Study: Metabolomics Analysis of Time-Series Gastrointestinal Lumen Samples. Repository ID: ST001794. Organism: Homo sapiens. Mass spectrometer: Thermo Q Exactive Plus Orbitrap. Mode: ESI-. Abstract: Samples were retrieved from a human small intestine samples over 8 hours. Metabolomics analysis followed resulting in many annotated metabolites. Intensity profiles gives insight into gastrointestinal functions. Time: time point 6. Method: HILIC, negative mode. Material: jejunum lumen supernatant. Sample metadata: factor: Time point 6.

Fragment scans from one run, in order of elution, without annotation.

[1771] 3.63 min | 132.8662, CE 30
132.866 | 100
115.002 | 13
71.012 | 7

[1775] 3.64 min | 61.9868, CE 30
61.987 | 100

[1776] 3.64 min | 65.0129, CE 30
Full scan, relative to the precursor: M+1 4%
65.013 | 100
64.005 | 2
64.944 | 1

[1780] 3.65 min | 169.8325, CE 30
134.864 | 100
132.866 | 31
169.833 | 26

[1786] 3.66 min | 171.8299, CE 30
136.861 | 100
134.864 | 97
171.830 | 44

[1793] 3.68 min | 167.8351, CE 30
132.866 | 100
167.835 | 21

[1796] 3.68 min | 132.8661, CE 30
132.866 | 100
115.002 | 10
71.012 | 7
122.854 | 1
63.078 | 1

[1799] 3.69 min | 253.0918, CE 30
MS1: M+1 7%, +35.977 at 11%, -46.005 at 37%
207.086 | 100
198.955 | 53
171.998 | 52
144.929 | 51
101.897 | 49
50.058 | 47

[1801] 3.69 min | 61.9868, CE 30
61.987 | 100

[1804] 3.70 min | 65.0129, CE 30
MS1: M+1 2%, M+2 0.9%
65.013 | 100
64.005 | 2
64.944 | 2

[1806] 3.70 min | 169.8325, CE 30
134.864 | 100
132.866 | 34
169.833 | 29

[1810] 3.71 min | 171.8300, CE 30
136.861 | 100
134.864 | 93
171.830 | 39

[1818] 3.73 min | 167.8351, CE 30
132.866 | 100
167.835 | 20

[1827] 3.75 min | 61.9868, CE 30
61.987 | 100

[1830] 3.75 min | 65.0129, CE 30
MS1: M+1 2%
65.013 | 100
64.005 | 2

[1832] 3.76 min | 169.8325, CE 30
134.864 | 100
132.866 | 31
169.832 | 27

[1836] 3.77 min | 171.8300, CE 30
136.861 | 100
134.864 | 94
171.830 | 48

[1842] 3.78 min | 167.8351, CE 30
132.866 | 100
167.835 | 20

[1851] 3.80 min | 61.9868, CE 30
61.987 | 100

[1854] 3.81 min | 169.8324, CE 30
134.864 | 100
132.866 | 34
169.833 | 29

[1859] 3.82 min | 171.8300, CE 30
136.861 | 100
134.864 | 99
171.830 | 42

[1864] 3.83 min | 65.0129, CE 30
65.013 | 100
64.005 | 2
64.944 | 1

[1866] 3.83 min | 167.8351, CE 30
132.866 | 100
167.835 | 21

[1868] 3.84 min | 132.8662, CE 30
132.866 | 100
115.002 | 9
71.012 | 8

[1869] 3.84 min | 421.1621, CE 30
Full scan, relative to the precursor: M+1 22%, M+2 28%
421.159 | 100
199.296 | 68
212.946 | 67
93.572 | 65
142.842 | 61
417.544 | 60
121.184 | 56

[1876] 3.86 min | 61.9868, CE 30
61.987 | 100

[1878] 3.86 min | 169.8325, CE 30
134.864 | 100
132.866 | 34
169.833 | 30

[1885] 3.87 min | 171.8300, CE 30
136.861 | 100
134.864 | 89
171.830 | 41

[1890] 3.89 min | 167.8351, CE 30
132.866 | 100
167.835 | 22

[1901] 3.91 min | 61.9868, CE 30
61.987 | 100

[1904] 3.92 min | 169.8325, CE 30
134.864 | 100
132.866 | 35
169.832 | 30

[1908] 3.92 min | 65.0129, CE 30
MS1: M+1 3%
65.013 | 100
64.005 | 2
64.944 | 2

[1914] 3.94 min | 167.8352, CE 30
132.866 | 100
167.835 | 19

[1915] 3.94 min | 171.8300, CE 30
134.864 | 100
136.861 | 100
171.830 | 46

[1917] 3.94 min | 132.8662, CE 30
132.866 | 100
115.002 | 13
71.012 | 8
72.991 | 2
57.031 | 1

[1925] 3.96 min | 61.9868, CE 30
61.987 | 100

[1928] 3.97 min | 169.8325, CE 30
134.864 | 100
132.866 | 33
169.832 | 27

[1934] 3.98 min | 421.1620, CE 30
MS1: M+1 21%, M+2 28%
197.970 | 100
421.162 | 38
304.209 | 22
276.188 | 18
175.133 | 16
64.918 | 16
117.959 | 16

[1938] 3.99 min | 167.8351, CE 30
132.866 | 100
167.835 | 17

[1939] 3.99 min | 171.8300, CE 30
136.861 | 100
134.864 | 85
171.830 | 43

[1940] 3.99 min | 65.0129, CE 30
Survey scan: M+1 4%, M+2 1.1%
65.013 | 100
57.875 | 1
63.134 | 1

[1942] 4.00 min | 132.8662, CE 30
132.866 | 100
115.002 | 14
71.012 | 8

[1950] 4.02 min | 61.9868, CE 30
61.987 | 100

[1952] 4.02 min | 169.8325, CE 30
134.864 | 100
132.866 | 30
169.832 | 25

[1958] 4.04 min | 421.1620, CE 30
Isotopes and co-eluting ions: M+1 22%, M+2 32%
421.160 | 100
169.007 | 33
87.941 | 31
334.399 | 29

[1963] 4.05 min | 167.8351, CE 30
132.866 | 100
167.835 | 22

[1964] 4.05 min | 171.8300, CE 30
136.861 | 100
134.864 | 93
171.830 | 41

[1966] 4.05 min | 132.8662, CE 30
132.866 | 100
115.002 | 9
71.012 | 7
89.023 | 1
100.128 | 1

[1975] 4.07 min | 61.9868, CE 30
61.987 | 100

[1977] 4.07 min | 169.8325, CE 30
134.864 | 100
169.833 | 32
132.866 | 31

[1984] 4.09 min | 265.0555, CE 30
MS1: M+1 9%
96.959 | 100
201.042 | 26
83.925 | 24
196.077 | 22
119.034 | 20

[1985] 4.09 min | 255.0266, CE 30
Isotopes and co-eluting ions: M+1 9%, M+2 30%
122.853 | 100
255.025 | 97
75.802 | 93
59.012 | 83
59.584 | 75

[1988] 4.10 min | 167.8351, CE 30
132.866 | 100
167.835 | 20

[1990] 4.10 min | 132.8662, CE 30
132.866 | 100
115.002 | 12
71.012 | 7
71.017 | 1

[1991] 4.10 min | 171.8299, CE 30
134.864 | 100
136.861 | 97
171.830 | 43

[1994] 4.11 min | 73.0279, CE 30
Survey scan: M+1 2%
73.028 | 100
67.721 | 8
51.245 | 6
57.931 | 6
53.295 | 5
71.066 | 5
53.574 | 5

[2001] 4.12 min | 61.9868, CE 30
61.987 | 100

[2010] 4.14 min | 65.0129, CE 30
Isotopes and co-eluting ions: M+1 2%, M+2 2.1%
65.013 | 100
52.385 | 1
61.513 | 1

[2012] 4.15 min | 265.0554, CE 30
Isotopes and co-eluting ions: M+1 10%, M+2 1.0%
96.959 | 100
219.050 | 94
59.012 | 41
119.033 | 36
265.057 | 27

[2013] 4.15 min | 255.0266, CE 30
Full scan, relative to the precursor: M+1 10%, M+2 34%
255.026 | 100
219.838 | 25
71.063 | 25
230.098 | 25
